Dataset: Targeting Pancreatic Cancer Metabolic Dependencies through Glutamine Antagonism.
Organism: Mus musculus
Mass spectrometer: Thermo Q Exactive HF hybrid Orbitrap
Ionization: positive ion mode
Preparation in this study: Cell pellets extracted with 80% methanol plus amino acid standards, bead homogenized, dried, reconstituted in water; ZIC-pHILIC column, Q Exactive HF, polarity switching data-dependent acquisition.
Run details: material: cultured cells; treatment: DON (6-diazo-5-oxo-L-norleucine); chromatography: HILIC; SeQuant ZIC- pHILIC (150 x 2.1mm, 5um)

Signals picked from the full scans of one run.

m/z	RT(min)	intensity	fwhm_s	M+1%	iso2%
121.9906	14.70	1.7e5	9	-	-
122.0123	14.70	1.3e5	7	-	-
121.9680	14.70	1.2e5	5	-	-
103.8764	14.70	8.2e4	26	-	-
104.3389	14.70	6.7e4	15	-	-
103.7829	14.70	5.9e4	10	-	-
104.4330	14.70	5.9e4	20	-	-
147.9837	14.70	5.5e4	23	-	-
134.0446	14.70	4.9e4	6	-	-
78.0515	14.70	4.8e4	15	-	-
78.0787	14.70	4.7e4	19	-	-
906.3016	14.70	4.7e4	8	-	-
618.3232	14.70	3.6e4	13	-	-
213.1225	14.70	3.5e4	173	-	-
104.0691	14.72	2.2e5	13	-	-
104.1467	14.72	1.7e5	7	-	-
103.8569	14.72	7.8e4	9	-	-
104.3586	14.72	7.4e4	5	-	-
238.0374	14.72	5.3e4	13	-	-
78.0522	14.72	4.7e4	12	-	-
88.0762	14.74	2.0e5	348	-	-
121.9920	14.74	1.8e5	10	-	-
122.0143	14.74	1.2e5	13	-	-
78.0860	14.74	1.2e5	9	-	-
104.0893	14.74	1.2e5	5	-	-
78.0748	14.74	1.2e5	13	-	-
104.4323	14.74	8.9e4	7	-	-
103.7836	14.74	8.4e4	20	-	-
831.0286	14.74	8.3e4	18	-	-
313.0631	14.74	8.2e4	13	-	-
291.0812	14.74	5.4e4	10	-	-
78.0977	14.74	5.0e4	5	-	-
100.0762	14.74	4.8e4	12	-	-
121.9474	14.74	4.4e4	19	-	-
760.6170	14.74	3.5e4	10	-	-
121.9960	14.74	3.4e4	13	-	-
831.1941	14.76	6.6e4	35	-	-
618.1969	14.76	6.4e4	9	-	-
122.0035	14.76	5.5e4	16	-	-
78.0805	14.76	5.4e4	12	-	-
122.0363	14.76	3.6e4	27	-	-
122.0136	14.79	1.3e5	12	-	-
78.0861	14.79	1.2e5	12	-	-
78.0630	14.79	1.1e5	9	-	-
212.2064	14.79	3.4e4	29	-	-
104.3590	14.81	1.2e5	13	-	-
121.9695	14.81	1.2e5	5	-	-
487.9698	14.81	9.6e4	15	-	-
104.3391	14.81	7.1e4	15	-	-
121.9863	14.81	3.8e4	33	-	-
121.9847	14.81	3.5e4	15	-	-
139.1229	14.81	3.4e4	31	-	-
103.8560	14.83	1.7e5	9	-	-
104.1182	14.83	1.3e5	18	-	-
104.0953	14.83	1.2e5	20	-	-
78.0866	14.83	1.0e5	10	-	-
519.1767	14.83	8.5e4	24	-	-
618.0733	14.83	7.7e4	21	-	-
831.1130	14.83	7.4e4	30	-	-
235.0795	14.83	6.9e4	36	-	-
484.1147	14.83	6.1e4	17	-	-
163.1328	14.83	5.5e4	16	-	-
122.0069	14.83	4.7e4	9	-	-
78.0601	14.83	4.6e4	13	-	-
706.3673	14.83	4.2e4	18	-	-
78.0980	14.83	3.8e4	20	-	-
212.8280	14.83	3.5e4	10	-	-
78.0906	14.83	3.5e4	22	-	-
355.0727	14.83	3.5e4	14	-	-
106.1137	14.85	2.1e5	26	-	-
308.0799	14.85	1.2e5	13	34	-
212.1500	14.85	1.1e5	7	-	-
906.5743	14.85	5.3e4	23	-	-
78.0879	14.85	4.9e4	11	-	-
657.1204	14.85	4.8e4	15	-	-
78.0676	14.85	4.3e4	17	-	-
78.0795	14.85	3.8e4	22	-	-
118.0792	14.85	3.7e4	30	-	-
78.0755	14.87	9.9e4	9	-	-
824.2447	14.87	5.4e4	10	-	-
121.9964	14.87	4.8e4	9	-	-
78.0659	14.87	4.4e4	15	-	-
122.0023	14.87	3.8e4	26	-	-
122.0162	14.89	1.2e5	4	-	-
121.9711	14.89	1.2e5	9	-	-
78.0872	14.89	1.2e5	6	-	-
78.0648	14.89	1.1e5	6	-	-
487.9791	14.89	8.7e4	18	-	-
78.0527	14.89	4.9e4	14	-	-
706.0800	14.89	4.4e4	21	-	-
78.0988	14.89	4.4e4	7	-	-
104.0684	14.91	1.6e5	8	-	-
121.9942	14.91	1.6e5	10	-	-
122.0156	14.91	1.2e5	10	-	-
78.0643	14.91	1.2e5	9	-	-
78.0761	14.91	1.1e5	8	-	-
212.1520	14.91	8.5e4	21	-	-
617.9467	14.91	6.2e4	16	-	-
423.1811	14.91	5.9e4	25	-	-
651.1125	14.91	4.0e4	17	-	-
